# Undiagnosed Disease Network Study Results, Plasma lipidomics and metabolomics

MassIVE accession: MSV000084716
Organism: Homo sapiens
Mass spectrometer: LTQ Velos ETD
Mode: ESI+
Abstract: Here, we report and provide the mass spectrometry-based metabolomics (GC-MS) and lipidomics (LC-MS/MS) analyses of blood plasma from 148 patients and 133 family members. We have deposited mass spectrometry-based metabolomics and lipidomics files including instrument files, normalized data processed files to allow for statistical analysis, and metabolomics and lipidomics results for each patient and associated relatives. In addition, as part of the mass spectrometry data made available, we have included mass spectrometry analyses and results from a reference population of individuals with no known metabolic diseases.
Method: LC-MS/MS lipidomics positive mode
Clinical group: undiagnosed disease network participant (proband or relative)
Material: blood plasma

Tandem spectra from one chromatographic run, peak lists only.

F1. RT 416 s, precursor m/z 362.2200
# big peaks, 25-100%
344.2725, 345.1801
# mid-size peaks, 5-25%
97.0631, 101.1141, 113.0919, 115.1137, 157.1302, 215.0826, 232.1669, 327.2653

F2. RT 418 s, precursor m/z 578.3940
# big peaks, 25-100%
520.3752, 560.4672, 561.4431
# mid-size peaks, 5-25%
123.1461, 448.5118, 518.4663, 519.5026, 543.4227, 559.4990, 569.4635

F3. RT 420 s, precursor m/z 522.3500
# big peaks, 25-100%
104.1070, 184.0737, 185.0773, 186.0782, 522.3461
# mid-size peaks, 5-25%
105.1103, 504.3362

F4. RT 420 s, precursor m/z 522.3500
# big peaks, 25-100%
504.4118
# mid-size peaks, 5-25%
184.0877, 185.1045, 503.5322
# small peaks, 0-5%
186.0582, 502.4504

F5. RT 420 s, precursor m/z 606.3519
# big peaks, 25-100%
147.0474
# mid-size peaks, 5-25%
103.0209, 145.0682, 189.0944, 191.0737, 221.0848
# small peaks, 0-5%
117.0730, 133.0861, 235.1001

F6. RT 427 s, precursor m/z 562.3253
# big peaks, 25-100%
365.1692, 527.2328
# mid-size peaks, 5-25%
545.2942
# small peaks, 0-5%
265.0625, 309.1280, 353.0439, 544.5474

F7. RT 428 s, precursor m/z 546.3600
# big peaks, 25-100%
184.0902, 528.4255, 529.4084
# small peaks, 0-5%
511.3465

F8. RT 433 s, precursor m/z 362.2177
# big peaks, 25-100%
344.3185, 345.1945
# mid-size peaks, 5-25%
99.0546, 113.1403, 115.0568, 123.0694, 157.0749, 232.0909, 327.1953, 343.2433

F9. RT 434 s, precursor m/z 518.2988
# big peaks, 25-100%
146.9821, 313.2745, 459.2493
# mid-size peaks, 5-25%
145.0683, 147.0474, 189.0946
# small peaks, 0-5%
335.2563

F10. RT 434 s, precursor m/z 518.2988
# big peaks, 25-100%
459.2367
# mid-size peaks, 5-25%
321.1641, 483.1414
# small peaks, 0-5%
501.2534

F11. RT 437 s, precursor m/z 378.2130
# big peaks, 25-100%
97.0771, 99.1239, 113.0929, 115.0974, 157.1075, 248.2357, 360.2003, 361.3108
# mid-size peaks, 5-25%
101.1060, 140.9906

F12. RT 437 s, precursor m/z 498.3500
# big peaks, 25-100%
184.0737, 185.0774, 186.0781
# mid-size peaks, 5-25%
498.3488
# small peaks, 0-5%
104.1070, 480.3342

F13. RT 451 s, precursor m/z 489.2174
# big peaks, 25-100%
377.1357, 433.1949

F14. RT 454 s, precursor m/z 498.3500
# big peaks, 25-100%
104.1070, 184.0738, 185.0774
# mid-size peaks, 5-25%
105.1103, 186.0781, 480.3357, 498.3474
# small peaks, 0-5%
479.3328

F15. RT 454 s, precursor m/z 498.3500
# big peaks, 25-100%
184.0830, 479.3977, 480.3671
# mid-size peaks, 5-25%
104.1260, 185.0699

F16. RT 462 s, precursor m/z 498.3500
# big peaks, 25-100%
104.1070, 184.0737, 185.0774, 186.0780, 498.3467
# mid-size peaks, 5-25%
105.1102, 480.3359

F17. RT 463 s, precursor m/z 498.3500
# big peaks, 25-100%
184.0609, 479.3954, 480.3602
# mid-size peaks, 5-25%
104.1088, 185.0488, 186.1244
# small peaks, 0-5%
478.4126

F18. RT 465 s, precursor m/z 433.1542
# big peaks, 25-100%
279.1780, 335.1196, 377.0806, 415.3157
# mid-size peaks, 5-25%
215.1743, 223.0343, 245.0135, 271.2101, 320.9913, 416.2749

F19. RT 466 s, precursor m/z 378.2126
# big peaks, 25-100%
99.0833, 111.1237, 113.0625, 115.0099, 141.1327, 157.1442, 195.2126, 248.0345, 360.3450, 361.1913

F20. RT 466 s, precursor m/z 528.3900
# big peaks, 25-100%
104.1070, 184.0737, 528.3938
# mid-size peaks, 5-25%
510.3837

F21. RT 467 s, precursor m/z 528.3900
# big peaks, 25-100%
184.0693, 510.3938
# mid-size peaks, 5-25%
511.4066

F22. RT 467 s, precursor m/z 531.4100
# big peaks, 25-100%
104.1070, 184.0737, 185.0773, 186.0780
# mid-size peaks, 5-25%
105.1102, 513.3959, 531.4056

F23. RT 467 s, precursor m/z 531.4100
# big peaks, 25-100%
184.0454, 512.4230, 513.3868
# mid-size peaks, 5-25%
185.0759, 186.0731, 511.4808

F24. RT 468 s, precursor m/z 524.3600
# big peaks, 25-100%
184.0919, 505.3948, 506.3457
# mid-size peaks, 5-25%
185.0734, 186.1086
# small peaks, 0-5%
504.3955

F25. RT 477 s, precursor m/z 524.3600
# big peaks, 25-100%
469.1648, 505.4181, 506.3999
# mid-size peaks, 5-25%
184.0673, 185.0569
# small peaks, 0-5%
186.0824, 504.4338

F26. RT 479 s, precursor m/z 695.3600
# big peaks, 25-100%
635.3168, 637.3759, 677.7464, 686.6232
# mid-size peaks, 5-25%
321.1835, 379.2207, 451.3505, 565.3553, 591.5533, 634.3650

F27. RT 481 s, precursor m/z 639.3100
# big peaks, 25-100%
527.1869, 583.2497
# mid-size peaks, 5-25%
394.0901, 395.0923, 526.1843, 582.2465, 639.3120
# small peaks, 0-5%
393.0873

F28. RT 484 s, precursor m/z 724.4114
# big peaks, 25-100%
594.4142, 603.4603, 663.5668, 664.6260, 665.4339, 666.5725, 690.5404, 706.5345, 707.5797, 715.9445

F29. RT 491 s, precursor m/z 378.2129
# big peaks, 25-100%
99.0612, 101.1288, 113.0827, 115.0601, 123.0968, 157.0557, 195.2176, 248.2640, 360.3219, 361.3483

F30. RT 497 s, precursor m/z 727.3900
# big peaks, 25-100%
613.2698, 669.3318, 727.3846
# mid-size peaks, 5-25%
123.0419, 137.0574, 184.0733, 195.0991, 237.1110, 295.1517, 369.1814

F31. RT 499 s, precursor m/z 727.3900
# big peaks, 25-100%
669.4361
# mid-size peaks, 5-25%
597.4481, 667.4938, 709.4637

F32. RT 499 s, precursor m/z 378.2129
# big peaks, 25-100%
319.1949
# mid-size peaks, 5-25%
97.0645, 99.0440, 141.0919, 337.2056
# small peaks, 0-5%
101.0599, 113.0592, 115.0760, 123.0814, 142.0992

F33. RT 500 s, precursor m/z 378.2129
# big peaks, 25-100%
319.2099
# mid-size peaks, 5-25%
97.1150, 99.1155, 113.0388, 123.1237, 157.0221, 248.1885, 320.1585, 360.1167, 361.1975

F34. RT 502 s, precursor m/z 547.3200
# big peaks, 25-100%
529.3956, 530.3179
# mid-size peaks, 5-25%
417.2550, 433.3883, 459.3809, 487.3820, 489.1279, 511.5259, 512.3099, 528.4359

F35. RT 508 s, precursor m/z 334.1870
# big peaks, 25-100%
101.0828, 115.0503, 157.1428, 169.1547, 171.0659, 316.2311, 317.1313
# mid-size peaks, 5-25%
111.1233, 113.0876, 299.2208

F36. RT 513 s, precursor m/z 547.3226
# big peaks, 25-100%
529.4479, 530.3235
# mid-size peaks, 5-25%
415.2847, 417.2466, 433.3481, 459.3531, 487.2727, 488.2761, 511.4336, 528.5934

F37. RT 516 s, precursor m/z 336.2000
# big peaks, 25-100%
99.0437, 123.0805, 131.0701, 138.0916, 164.1071, 222.1486, 301.2890, 318.2055, 318.2421, 319.3008

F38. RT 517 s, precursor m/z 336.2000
# big peaks, 25-100%
301.3195, 318.2372, 319.3383
# mid-size peaks, 5-25%
115.1469, 222.0985, 261.8486, 276.2406, 278.3208, 294.2375, 300.1209

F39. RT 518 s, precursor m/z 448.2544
# big peaks, 25-100%
318.1782, 413.1060, 430.3282, 431.2488
# mid-size peaks, 5-25%
99.0770, 113.1501, 115.0675, 141.1656, 169.1263, 290.2113

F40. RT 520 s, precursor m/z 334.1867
# big peaks, 25-100%
97.0882, 101.1281, 169.1286, 316.2013, 317.1636
# mid-size peaks, 5-25%
115.0833, 157.1030, 171.0702, 215.0215, 299.1744

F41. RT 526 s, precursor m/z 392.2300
# big peaks, 25-100%
99.0290, 357.1539, 374.2808, 375.1960
# mid-size peaks, 5-25%
97.0689, 113.0804, 157.1067, 195.1279, 280.1816, 332.1055

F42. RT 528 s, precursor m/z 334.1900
# big peaks, 25-100%
101.0768, 115.1258, 169.1664, 171.1775, 299.1291, 316.2386, 317.1679
# mid-size peaks, 5-25%
149.0732, 167.1231, 215.2290

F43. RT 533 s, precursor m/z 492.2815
# big peaks, 25-100%
362.1844, 432.2763, 473.4150, 474.3484, 475.2424
# mid-size peaks, 5-25%
111.1035, 113.0514, 115.0693, 157.0876, 457.2435

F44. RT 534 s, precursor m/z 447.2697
# big peaks, 25-100%
141.0560, 169.1376, 318.1829, 413.2569, 430.3622, 431.2365
# mid-size peaks, 5-25%
99.0388, 113.1188, 115.0538, 290.2189

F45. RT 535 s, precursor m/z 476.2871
# big peaks, 25-100%
459.3412, 460.2901
# mid-size peaks, 5-25%
389.2799, 415.3195, 417.2506, 419.3098, 431.4509, 441.4301, 442.2235, 458.4611

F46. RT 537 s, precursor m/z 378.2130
# big peaks, 25-100%
97.1196, 99.0880, 101.1096, 113.1224, 115.0672, 123.0436, 157.1135, 248.1467, 360.2690, 361.2145

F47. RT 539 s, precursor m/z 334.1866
# big peaks, 25-100%
316.1728, 317.1789
# mid-size peaks, 5-25%
97.1048, 99.0356, 101.0224, 113.1337, 115.1477, 156.9994, 169.0784, 171.1593

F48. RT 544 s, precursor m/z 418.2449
# big peaks, 25-100%
401.3430, 402.2793
# mid-size peaks, 5-25%
275.2513, 321.2388, 331.2701, 359.3175, 361.3712, 363.2194, 383.2992
# small peaks, 0-5%
373.4510

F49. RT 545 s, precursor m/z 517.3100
# big peaks, 25-100%
499.3956, 500.3039
# mid-size peaks, 5-25%
237.1207, 255.1048, 303.2949, 385.0429, 387.2728, 429.1710, 457.1761, 459.2084

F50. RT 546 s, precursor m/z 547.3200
# big peaks, 25-100%
104.1070, 487.2798, 488.2836
# mid-size peaks, 5-25%
105.1100
# small peaks, 0-5%
146.9821

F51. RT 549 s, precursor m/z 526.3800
# big peaks, 25-100%
184.0570, 507.4079, 508.3862
# mid-size peaks, 5-25%
185.0233, 526.3831
# small peaks, 0-5%
186.0406, 506.4866

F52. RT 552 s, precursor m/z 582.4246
# big peaks, 25-100%
524.4370
# mid-size peaks, 5-25%
564.3740, 565.4645
# small peaks, 0-5%
283.3098, 526.3145, 547.4656

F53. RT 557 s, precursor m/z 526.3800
# big peaks, 25-100%
508.4292
# mid-size peaks, 5-25%
184.0528, 185.0747, 507.4451
# small peaks, 0-5%
186.0816, 506.5850

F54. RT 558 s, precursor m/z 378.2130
# big peaks, 25-100%
360.2687, 361.1666, 378.2130
# mid-size peaks, 5-25%
97.0664, 99.0477, 101.0883, 115.1036, 141.0540, 157.1176, 318.2502

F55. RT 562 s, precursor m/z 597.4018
# big peaks, 25-100%
219.1380
# mid-size peaks, 5-25%
579.2520, 580.3055
# small peaks, 0-5%
524.3174

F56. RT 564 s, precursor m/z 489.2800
# big peaks, 25-100%
429.2603, 471.3628, 472.2721, 480.8182
# mid-size peaks, 5-25%
359.2862, 401.2573, 431.3036, 445.3264, 453.2166, 454.3045

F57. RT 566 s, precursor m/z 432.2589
# big peaks, 25-100%
415.3983, 416.2892
# mid-size peaks, 5-25%
319.1915, 321.0265, 345.2925, 373.2640, 375.2443, 389.2563, 397.2102, 398.2085

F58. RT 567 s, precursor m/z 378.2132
# big peaks, 25-100%
97.0968, 99.0711, 101.1277, 113.1357, 115.0399, 157.1343, 248.1765, 342.9130, 360.3075, 361.2070

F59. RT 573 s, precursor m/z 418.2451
# big peaks, 25-100%
401.3501, 402.3221
# mid-size peaks, 5-25%
279.1143, 331.3123, 359.1877, 360.9751, 363.2600, 375.2205, 383.3935, 384.2403

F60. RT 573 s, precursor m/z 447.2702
# big peaks, 25-100%
169.1140, 290.2871, 413.2330, 430.4011, 431.3431
# mid-size peaks, 5-25%
99.0703, 109.1375, 115.0597, 318.2218, 371.2911

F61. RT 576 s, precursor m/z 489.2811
# big peaks, 25-100%
471.2335, 472.2970, 480.8389
# mid-size peaks, 5-25%
389.1618, 401.2333, 415.2599, 429.3106, 431.2575, 453.4101, 454.2482

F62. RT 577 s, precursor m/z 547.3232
# big peaks, 25-100%
487.1699, 529.4656, 530.3367
# mid-size peaks, 5-25%
417.3266, 459.2893, 488.2115, 489.2494, 511.3668, 512.3088, 528.6399

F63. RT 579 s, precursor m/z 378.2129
# big peaks, 25-100%
99.0328, 101.0983, 111.0957, 113.0272, 115.0327, 157.1456, 318.2165, 360.2997, 361.1671
# mid-size peaks, 5-25%
343.0684

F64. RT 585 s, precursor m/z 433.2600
# big peaks, 25-100%
415.2288, 416.2044
# mid-size peaks, 5-25%
320.9399, 322.9891, 345.2552, 361.2759, 373.2531, 375.1980, 387.2008, 397.2409

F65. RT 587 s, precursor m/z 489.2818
# big peaks, 25-100%
431.2642, 471.3173, 472.3117, 480.7851
# mid-size peaks, 5-25%
359.2847, 361.2497, 401.3260, 429.3194, 445.4125, 454.3392

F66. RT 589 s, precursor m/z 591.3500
# big peaks, 25-100%
531.1963, 533.2474, 573.2872, 574.3378
# mid-size peaks, 5-25%
461.2583, 491.2794, 503.3510, 529.4822, 547.1082, 555.3079

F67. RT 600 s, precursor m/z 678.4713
# big peaks, 25-100%
184.0681
# mid-size peaks, 5-25%
661.5427
# small peaks, 0-5%
660.6337

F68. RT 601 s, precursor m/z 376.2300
# big peaks, 25-100%
99.0653, 157.0883, 341.1784, 358.3176, 359.2651
# mid-size peaks, 5-25%
97.0679, 113.1150, 123.1261, 169.1969, 317.3497

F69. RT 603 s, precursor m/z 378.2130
# big peaks, 25-100%
99.0710, 115.1240, 157.0332, 360.7748
# mid-size peaks, 5-25%
111.0792, 113.0983, 123.0663, 141.0192, 248.1321, 343.2330

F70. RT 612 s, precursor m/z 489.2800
# big peaks, 25-100%
471.3337, 472.2428, 480.8763
# mid-size peaks, 5-25%
359.1485, 401.2563, 429.3179, 431.3492, 445.1547, 454.3707, 470.4858

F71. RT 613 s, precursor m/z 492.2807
# big peaks, 25-100%
362.1750, 457.2602, 474.4008, 475.3089
# mid-size peaks, 5-25%
113.0948, 123.0957, 432.4444, 447.7567, 473.4315, 483.7237

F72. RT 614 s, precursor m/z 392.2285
# big peaks, 25-100%
99.0657, 113.0322, 149.0470, 357.1893, 374.2596, 375.1638
# mid-size peaks, 5-25%
97.1116, 157.0300, 280.0630, 356.0037

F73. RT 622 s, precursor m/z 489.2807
# big peaks, 25-100%
445.2695, 446.2734
# mid-size peaks, 5-25%
123.0793, 133.0858, 176.9925
# small peaks, 0-5%
137.0582, 181.0844, 219.2220, 336.0827, 464.8320

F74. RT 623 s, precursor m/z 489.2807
# big peaks, 25-100%
445.2516, 446.2390, 471.2194, 472.2284, 480.7980
# mid-size peaks, 5-25%
359.2340, 401.2888, 429.2913, 431.3564, 443.3133

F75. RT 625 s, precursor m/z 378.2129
# big peaks, 25-100%
97.0793, 99.0207, 113.1225, 115.1086, 141.0719, 157.1963, 248.2092, 360.2078, 361.1890
# mid-size peaks, 5-25%
343.2751

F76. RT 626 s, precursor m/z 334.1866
# big peaks, 25-100%
97.1291, 113.1369, 171.1922, 316.2722, 317.1495
# mid-size peaks, 5-25%
101.1342, 169.1349, 187.1530, 204.2141, 215.2651

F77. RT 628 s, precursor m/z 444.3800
# big peaks, 25-100%
427.2105
# mid-size peaks, 5-25%
311.3240, 313.1284, 325.3507, 399.2056, 409.2110, 426.1805
# small peaks, 0-5%
285.1916, 384.3120, 385.2866

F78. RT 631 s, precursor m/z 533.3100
# big peaks, 25-100%
473.2848, 497.5719, 515.4262, 516.4466, 524.8335
# mid-size peaks, 5-25%
403.3406, 445.3705, 475.3392, 487.5728, 514.5260

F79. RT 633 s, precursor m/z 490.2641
# big peaks, 25-100%
431.3165, 473.3430, 474.2812
# mid-size peaks, 5-25%
391.3093, 403.4022, 433.3337, 445.5044, 447.2742, 455.3222, 456.3370

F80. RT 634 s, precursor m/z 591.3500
# big peaks, 25-100%
461.2745, 531.2374, 533.3500, 572.8276, 573.4904, 574.4316
# mid-size peaks, 5-25%
503.3636, 515.3616, 555.4116, 556.4173

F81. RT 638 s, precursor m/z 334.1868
# big peaks, 25-100%
317.2970
# mid-size peaks, 5-25%
123.1322, 198.2009, 238.3025, 250.2122, 252.2695, 299.2995, 316.2715
# small peaks, 0-5%
169.2165, 210.2118

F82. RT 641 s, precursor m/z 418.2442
# big peaks, 25-100%
401.3017, 402.2083
# mid-size peaks, 5-25%
305.2858, 331.2438, 359.3311, 361.2398, 363.1602, 373.4570, 383.2816, 384.3430

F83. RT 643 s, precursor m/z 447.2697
# big peaks, 25-100%
430.3270, 431.2147
# mid-size peaks, 5-25%
99.0514, 123.0106, 141.0937, 169.0309, 318.1724, 403.2739, 413.2165, 429.4108

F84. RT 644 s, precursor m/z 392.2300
# big peaks, 25-100%
113.1534, 149.0170, 280.1885, 357.1581, 374.2556, 375.1931
# mid-size peaks, 5-25%
99.0738, 115.0869, 150.0625, 332.2579

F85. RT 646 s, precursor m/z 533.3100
# big peaks, 25-100%
515.4679, 516.3729, 524.9521
# mid-size peaks, 5-25%
403.1821, 473.2534, 475.2464, 487.4315, 497.4817, 498.2726, 514.7369

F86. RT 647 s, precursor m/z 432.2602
# big peaks, 25-100%
415.3165, 416.2543
# mid-size peaks, 5-25%
313.3849, 320.9556, 322.8934, 373.2646, 375.2083, 387.3596, 397.2428, 398.1949

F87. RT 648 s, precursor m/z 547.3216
# big peaks, 25-100%
487.3259, 529.3156, 530.3137
# mid-size peaks, 5-25%
417.2497, 433.3653, 459.3484, 489.3134, 503.4183, 512.3980, 538.8499

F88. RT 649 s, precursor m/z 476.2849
# big peaks, 25-100%
417.3616, 459.3636, 460.2662
# mid-size peaks, 5-25%
347.2873, 415.3645, 419.2781, 421.3054, 431.4060, 441.3331, 458.3886

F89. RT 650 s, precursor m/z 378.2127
# big peaks, 25-100%
97.0780, 101.0421, 111.1479, 113.0306, 115.0679, 157.1129, 248.1781, 360.1731, 361.2728
# mid-size peaks, 5-25%
141.0528

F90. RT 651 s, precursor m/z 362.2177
# big peaks, 25-100%
344.2489, 345.1837, 362.2231
# mid-size peaks, 5-25%
97.1179, 99.0489, 113.0676, 115.1387, 157.0555, 302.0464, 327.2465

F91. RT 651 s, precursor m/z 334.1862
# big peaks, 25-100%
317.2956
# mid-size peaks, 5-25%
97.1158, 109.1027, 113.0870, 123.0800, 169.1254, 264.3097, 278.2717, 299.2571, 316.2635

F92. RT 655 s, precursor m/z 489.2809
# big peaks, 25-100%
471.3599, 472.3352, 480.8485
# mid-size peaks, 5-25%
359.2756, 377.2021, 401.1310, 429.1365, 431.2443, 453.2410, 470.5022

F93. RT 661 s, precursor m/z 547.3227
# big peaks, 25-100%
487.3593, 528.7865, 529.5322, 530.3881
# mid-size peaks, 5-25%
415.2837, 417.3193, 459.3432, 489.4390, 503.3466, 512.3094

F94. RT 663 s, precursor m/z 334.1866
# big peaks, 25-100%
317.3043
# mid-size peaks, 5-25%
97.1320, 99.1213, 101.1334, 115.1461, 169.0978, 171.1886, 252.2230, 299.2650, 316.2514

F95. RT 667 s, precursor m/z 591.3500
# big peaks, 25-100%
461.3587, 573.2699, 574.3896
# mid-size peaks, 5-25%
361.1924, 477.3444, 503.2899, 531.4764, 533.2554, 555.3842, 556.3690

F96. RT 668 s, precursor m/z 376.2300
# big peaks, 25-100%
99.0599, 157.1359, 341.1505, 358.3322, 359.2180
# mid-size peaks, 5-25%
97.0721, 113.1348, 123.0797, 299.1708, 316.1707

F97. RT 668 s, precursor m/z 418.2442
# big peaks, 25-100%
401.2461, 402.1497
# mid-size peaks, 5-25%
195.1784, 275.1823, 359.0927, 361.2987, 363.1902, 373.3101, 375.2847, 383.4221

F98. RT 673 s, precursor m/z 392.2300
# big peaks, 25-100%
113.0786, 148.9658, 279.1456, 280.1062, 374.2855, 375.1664, 392.2341
# mid-size peaks, 5-25%
99.0349, 150.0639, 357.2094

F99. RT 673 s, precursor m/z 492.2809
# big peaks, 25-100%
362.2973, 432.1714, 473.3641, 474.3923, 475.3008
# mid-size peaks, 5-25%
111.1438, 123.1447, 157.0891, 456.4250, 457.2419

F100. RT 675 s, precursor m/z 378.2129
# big peaks, 25-100%
97.1137, 99.1218, 101.1203, 113.1383, 115.1021, 141.1086, 157.0722, 318.1926, 360.2247, 361.2222
